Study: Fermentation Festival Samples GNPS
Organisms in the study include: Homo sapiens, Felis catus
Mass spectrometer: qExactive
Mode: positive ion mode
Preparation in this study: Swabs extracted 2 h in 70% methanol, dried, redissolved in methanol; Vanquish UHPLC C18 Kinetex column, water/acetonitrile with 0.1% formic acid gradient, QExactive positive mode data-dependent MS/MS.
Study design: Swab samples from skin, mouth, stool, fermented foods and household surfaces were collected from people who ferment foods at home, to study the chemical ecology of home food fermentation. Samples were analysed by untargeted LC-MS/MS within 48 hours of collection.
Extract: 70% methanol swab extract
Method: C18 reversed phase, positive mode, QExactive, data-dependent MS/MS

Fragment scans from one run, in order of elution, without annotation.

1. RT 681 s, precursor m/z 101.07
Peak m/z | norm. int.
101.0349 | 69
101.0713 | 100
101.0792 | 19
101.1077 | 24

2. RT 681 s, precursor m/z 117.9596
Peak m/z | norm. int.
100.1123 | 100
101.0602 | 17
115.9639 | 15
117.9596 | 58

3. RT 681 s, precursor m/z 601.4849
Peak m/z | norm. int.
197.0115 | 20
198.9910 | 12
213.0066 | 24
214.9854 | 36
217.0029 | 3
229.0010 | 100
230.9809 | 5
232.9960 | 17
247.0114 | 22
267.0897 | 12
281.1046 | 5
283.0845 | 10
299.0785 | 4
601.4840 | 4

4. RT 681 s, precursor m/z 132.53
Peak m/z | norm. int.
100.0147 | 8
100.9572 | 4
101.0114 | 5
105.0701 | 5
112.0359 | 6
113.9639 | 8
115.9643 | 10
116.9717 | 6
117.9596 | 100
118.9675 | 19

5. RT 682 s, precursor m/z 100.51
Peak m/z | norm. int.
100.0395 | 2
100.0510 | 10
100.0760 | 100
100.1124 | 3
100.9571 | 1

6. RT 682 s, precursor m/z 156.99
Peak m/z | norm. int.
115.9642 | 100
133.9747 | 20
139.1116 | 3

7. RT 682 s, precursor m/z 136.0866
Peak m/z | norm. int.
107.0607 | 3
109.0111 | 2
109.0762 | 30
117.9596 | 1
119.0600 | 5
121.0635 | 1
136.0867 | 100

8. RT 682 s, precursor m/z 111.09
Peak m/z | norm. int.
102.9564 | 1
111.0919 | 100

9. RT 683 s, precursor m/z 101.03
Peak m/z | norm. int.
100.9572 | 2
101.0348 | 69
101.0712 | 100
101.0791 | 21
101.1076 | 27

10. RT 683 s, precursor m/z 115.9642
Peak m/z | norm. int.
115.9642 | 66
116.0705 | 11
116.0960 | 7
116.1071 | 40
116.1435 | 100

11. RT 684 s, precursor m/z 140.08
Peak m/z | norm. int.
116.9720 | 100
122.0714 | 17
123.0917 | 4
140.0817 | 28

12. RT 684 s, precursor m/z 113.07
Peak m/z | norm. int.
102.9545 | 4
113.0711 | 100
